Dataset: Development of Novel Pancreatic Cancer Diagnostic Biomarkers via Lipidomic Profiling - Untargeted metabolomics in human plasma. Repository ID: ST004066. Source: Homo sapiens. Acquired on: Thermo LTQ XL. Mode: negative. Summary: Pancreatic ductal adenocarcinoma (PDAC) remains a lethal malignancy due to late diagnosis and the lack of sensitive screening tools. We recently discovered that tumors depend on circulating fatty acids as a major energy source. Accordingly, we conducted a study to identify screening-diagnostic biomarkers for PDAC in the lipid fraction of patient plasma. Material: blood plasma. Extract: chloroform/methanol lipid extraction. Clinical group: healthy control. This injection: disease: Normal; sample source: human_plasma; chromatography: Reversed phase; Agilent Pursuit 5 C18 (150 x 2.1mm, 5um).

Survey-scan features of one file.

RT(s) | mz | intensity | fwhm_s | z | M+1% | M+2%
238 | 187.1 | 6.7e4 | 46 | - | - | -
238 | 181.0 | 6.6e4 | 7 | - | - | -
240 | 566.3 | 1.1e5 | 4 | - | - | -
240 | 590.3 | 8.7e4 | 3 | - | - | -
241 | 530.3 | 1.2e5 | 14 | - | - | -
241 | 155.0 | 2.8e4 | 4 | - | - | -
243 | 480.3 | 4.4e4 | 4 | - | - | -
243 | 540.3 | 3.5e6 | 7 | 1 | 27 | 5
244 | 452.3 | 3.9e5 | 5 | 1 | 21 | -
247 | 339.2 | 3.5e5 | 4 | 1 | 22 | -
247 | 145.1 | 5.1e4 | 7 | - | - | -
248 | 297.2 | 1.7e5 | 5 | - | - | -
248 | 556.3 | 7.8e4 | 5 | - | - | -
249 | 566.3 | 1.3e6 | 5 | 1 | 27 | 5
249 | 478.3 | 2.9e5 | 5 | 1 | 26 | -
250 | 313.3 | 1.2e5 | 6 | - | - | -
250 | 634.3 | 5.1e4 | 4 | - | - | -
250 | 301.2 | 2.5e5 | 4 | - | - | -
251 | 187.1 | 6.1e4 | 5 | - | - | -
251 | 271.2 | 9.1e5 | 4 | 1 | 18 | -
253 | 103.0 | 1.0e5 | 17 | - | - | -
253 | 181.0 | 1.4e5 | 18 | - | - | -
253 | 277.2 | 1.2e5 | 4 | - | - | -
253 | 175.0 | 5.3e4 | 8 | - | - | -
255 | 524.3 | 1.5e5 | 5 | - | - | -
255 | 436.3 | 1.2e5 | 4 | - | - | -
257 | 201.1 | 5.1e4 | 5 | - | - | -
257 | 297.2 | 7.4e4 | 5 | - | - | -
257 | 187.1 | 7.1e4 | 8 | - | - | -
258 | 554.3 | 1.4e5 | 6 | - | - | -
259 | 229.2 | 4.7e4 | 10 | - | - | -
259 | 465.3 | 1.4e5 | 7 | - | - | -
259 | 249.0 | 1.4e5 | 11 | - | - | -
259 | 495.3 | 9.9e4 | 4 | - | - | -
261 | 526.3 | 7.5e4 | 3 | - | - | -
262 | 363.2 | 4.4e5 | 4 | 1 | 22 | -
262 | 365.2 | 1.4e5 | 5 | - | - | -
263 | 327.2 | 1.9e6 | 4 | 1 | 24 | -
263 | 395.2 | 1.3e5 | 5 | - | - | -
263 | 283.2 | 1.0e5 | 3 | - | - | -
264 | 735.6 | 8.0e4 | 6 | - | - | -
265 | 479.4 | 1.3e5 | 8 | - | - | -
266 | 303.2 | 2.7e5 | 5 | - | - | -
266 | 509.3 | 7.9e4 | 3 | - | - | -
266 | 659.5 | 1.7e5 | 8 | 1 | 42 | -
267 | 113.0 | 7.5e5 | 18 | - | - | -
267 | 349.3 | 4.9e5 | 4 | - | - | -
267 | 351.3 | 1.7e5 | 2 | - | - | -
267 | 341.3 | 1.5e5 | 12 | - | - | -
268 | 391.3 | 1.4e5 | 2 | - | - | -
269 | 359.3 | 1.6e5 | 4 | - | - | -
269 | 313.3 | 2.2e5 | 5 | - | - | -
269 | 353.3 | 7.4e4 | 2 | - | - | -
270 | 279.2 | 8.3e5 | 3 | 1 | 20 | -
270 | 341.3 | 2.5e5 | 3 | - | - | -
270 | 299.3 | 2.4e5 | 4 | - | - | -
270 | 363.2 | 1.8e5 | 3 | - | - | -
271 | 480.3 | 5.1e5 | 5 | 1 | 23 | -
272 | 568.4 | 2.0e6 | 6 | 1 | 28 | 5
272 | 329.2 | 1.4e5 | 4 | - | - | -
273 | 744.4 | 1.0e5 | 5 | - | - | -
273 | 250.1 | 6.1e4 | 5 | - | - | -
273 | 558.3 | 8.5e4 | 5 | - | - | -
273 | 213.0 | 6.5e4 | 12 | - | - | -
274 | 636.3 | 5.4e4 | 3 | - | - | -
276 | 465.3 | 7.8e5 | 8 | 1 | 30 | -
276 | 187.1 | 8.0e4 | 8 | - | - | -
276 | 169.0 | 5.2e4 | 8 | - | - | -
276 | 173.1 | 1.3e5 | 10 | - | - | -
276 | 145.1 | 6.4e4 | 7 | - | - | -
276 | 493.4 | 6.4e4 | 5 | - | - | -
276 | 201.1 | 6.2e4 | 7 | - | - | -
276 | 229.2 | 6.1e4 | 8 | - | - | -
276 | 159.1 | 5.7e4 | 6 | - | - | -
276 | 215.2 | 4.9e4 | 5 | - | - | -
276 | 257.2 | 4.9e4 | 6 | - | - | -
279 | 329.2 | 7.3e4 | 3 | - | - | -
280 | 243.2 | 4.6e4 | 6 | - | - | -
280 | 299.3 | 2.4e5 | 7 | - | - | -
280 | 479.3 | 1.3e5 | 5 | - | - | -
280 | 507.4 | 7.1e4 | 8 | - | - | -
281 | 103.0 | 6.4e4 | 7 | - | - | -
283 | 464.3 | 8.9e4 | 3 | - | - | -
284 | 441.4 | 1.7e5 | 4 | - | - | -
284 | 297.2 | 6.3e4 | 4 | - | - | -
285 | 327.3 | 3.4e5 | 7 | 1 | 22 | -
285 | 255.2 | 2.6e5 | 4 | - | - | -
285 | 355.3 | 2.4e5 | 14 | - | - | -
285 | 325.3 | 9.0e4 | 5 | - | - | -
285 | 353.3 | 8.3e4 | 10 | - | - | -
285 | 339.3 | 7.5e4 | 4 | - | - | -
285 | 285.2 | 5.9e4 | 4 | - | - | -
286 | 249.0 | 2.9e5 | 12 | - | - | -
286 | 316.9 | 1.2e5 | 12 | - | - | -
286 | 381.3 | 6.9e4 | 9 | - | - | -
286 | 367.3 | 6.7e4 | 8 | - | - | -
288 | 344.1 | 5.7e4 | 6 | - | - | -
289 | 473.3 | 1.2e5 | 3 | - | - | -
289 | 281.2 | 7.4e5 | 4 | 1 | 17 | -
289 | 493.3 | 1.1e5 | 6 | - | - | -
